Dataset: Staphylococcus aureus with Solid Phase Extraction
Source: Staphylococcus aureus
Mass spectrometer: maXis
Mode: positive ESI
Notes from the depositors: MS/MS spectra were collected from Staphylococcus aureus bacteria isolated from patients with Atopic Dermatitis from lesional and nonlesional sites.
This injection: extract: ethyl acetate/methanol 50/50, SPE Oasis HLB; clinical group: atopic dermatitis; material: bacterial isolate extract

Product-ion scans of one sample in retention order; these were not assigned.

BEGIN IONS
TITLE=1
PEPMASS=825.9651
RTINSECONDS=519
175.1397 100
823.0261 97
437.2263 64
691.0002 64
285.1797 62
355.9141 57
203.1238 55
559.5134 55
581.9302 55
423.2008 50
266.8668 47
428.8191 43
693.9520 41
275.9092 38
176.0352 36
508.1080 34
823.5435 32
443.6898 30
292.0813 29
659.0432 25
378.9709 24
449.9151 24
END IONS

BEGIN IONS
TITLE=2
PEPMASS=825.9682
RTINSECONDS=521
825.9672 100
233.1780 18
236.9657 16
693.9758 14
582.7147 12
203.1282 12
272.9571 12
319.8978 12
579.9302 11
693.9218 11
476.2354 10
822.5160 10
711.9367 10
249.9023 10
485.7226 9
689.9966 9
301.9266 9
87.0442 9
575.4906 9
248.9198 9
470.8975 9
822.0474 9
END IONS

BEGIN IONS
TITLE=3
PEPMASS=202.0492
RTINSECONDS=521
202.0470 100
202.0161 13
200.9448 9
201.0413 6
202.1837 5
END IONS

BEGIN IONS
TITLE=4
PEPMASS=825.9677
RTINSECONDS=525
825.9631 100
184.8830 20
581.9276 17
355.9114 13
337.9129 11
471.9146 11
579.8835 11
407.9018 10
261.9185 10
237.9815 10
823.5743 10
432.9461 9
823.6765 9
693.9578 9
386.7999 9
523.9417 9
245.8804 9
602.8242 8
490.9078 8
245.1764 8
264.8867 8
467.9130 8
END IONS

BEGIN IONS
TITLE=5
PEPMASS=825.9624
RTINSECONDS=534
825.9686 100
117.0883 21
581.9398 21
233.1675 18
303.0884 17
248.8995 16
363.1758 16
733.9961 16
583.9297 15
385.9188 14
425.2376 13
292.9657 12
336.8906 12
451.9077 11
475.2896 11
533.3232 11
358.8971 10
490.8941 10
693.9630 9
411.2182 9
699.4529 8
417.9408 8
END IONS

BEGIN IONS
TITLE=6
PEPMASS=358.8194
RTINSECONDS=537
190.9015 100
173.1143 21
191.9082 16
208.9184 14
188.9026 5
END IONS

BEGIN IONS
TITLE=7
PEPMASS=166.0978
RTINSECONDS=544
166.0963 100
124.0842 18
END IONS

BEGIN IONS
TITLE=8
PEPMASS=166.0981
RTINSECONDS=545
166.1004 100
124.0871 10
84.0362 8
148.0793 6
END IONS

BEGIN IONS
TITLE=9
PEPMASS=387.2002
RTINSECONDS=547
387.2058 100
385.2563 41
299.0662 23
272.9449 22
314.7661 21
285.8167 18
341.1944 17
319.0093 16
237.1493 13
341.1414 13
END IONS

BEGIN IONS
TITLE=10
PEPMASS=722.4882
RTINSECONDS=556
663.4547 100
495.2669 61
607.3922 52
551.3293 52
664.4597 43
439.2052 39
383.1411 20
552.3292 20
685.4346 20
608.3916 18
496.2699 17
327.0806 16
440.2032 12
665.4556 10
384.1458 8
328.0808 6
551.2573 4
553.3355 4
609.3959 3
607.2995 2
251.0436 2
685.3403 2
END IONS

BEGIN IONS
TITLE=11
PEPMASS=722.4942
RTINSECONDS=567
663.4604 100
495.2725 94
551.3442 93
439.2066 85
685.4246 66
685.4513 62
607.3950 49
608.3935 48
664.4586 47
327.0728 41
496.2663 32
552.3270 28
666.3967 23
439.1161 20
495.1982 19
523.4655 18
360.0527 18
384.1397 18
383.1410 17
497.2963 17
663.3568 17
661.0919 16
END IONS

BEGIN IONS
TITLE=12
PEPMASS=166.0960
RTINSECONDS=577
124.0839 100
125.2276 9
END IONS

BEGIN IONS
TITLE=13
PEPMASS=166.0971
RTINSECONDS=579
166.0992 100
124.0833 53
END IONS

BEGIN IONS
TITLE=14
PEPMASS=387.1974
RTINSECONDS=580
387.1986 100
385.1764 42
385.2571 24
341.1994 22
361.0738 21
351.2192 15
293.7645 6
END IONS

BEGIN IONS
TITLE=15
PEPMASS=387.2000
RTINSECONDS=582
387.2013 100
341.1993 14
341.1680 12
215.1242 11
379.8318 10
196.8414 8
219.1225 8
385.2518 8
239.0668 7
339.3483 7
385.2068 6
299.1552 5
END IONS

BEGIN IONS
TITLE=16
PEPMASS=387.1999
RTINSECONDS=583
387.1993 100
283.1497 20
385.2534 20
385.1416 10
385.0663 8
327.0775 4
END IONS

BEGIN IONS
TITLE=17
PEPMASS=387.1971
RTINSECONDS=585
385.2747 100
197.1196 73
111.0828 64
273.0303 57
371.0834 50
219.0630 49
327.9946 42
159.9692 40
338.1969 30
364.0520 21
340.2193 17
341.2989 14
END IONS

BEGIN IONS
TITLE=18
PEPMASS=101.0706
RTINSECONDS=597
101.0709 100
101.0372 3
101.1477 2
END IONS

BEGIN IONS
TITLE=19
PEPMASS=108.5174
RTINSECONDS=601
86.0068 100
87.0054 80
99.9478 71
89.9397 64
97.9918 48
86.9953 47
98.9332 44
90.9476 38
97.9517 37
END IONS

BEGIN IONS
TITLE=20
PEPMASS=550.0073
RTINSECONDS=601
115.9592 100
526.9920 84
133.9692 73
321.9232 49
229.9222 45
248.9162 45
527.5027 36
175.9932 33
249.9243 31
545.9717 31
113.9598 28
453.9500 27
250.9316 22
508.9731 22
151.9782 19
413.9312 19
228.8407 18
247.9112 17
504.7658 16
247.9329 15
277.8909 15
405.9469 15
END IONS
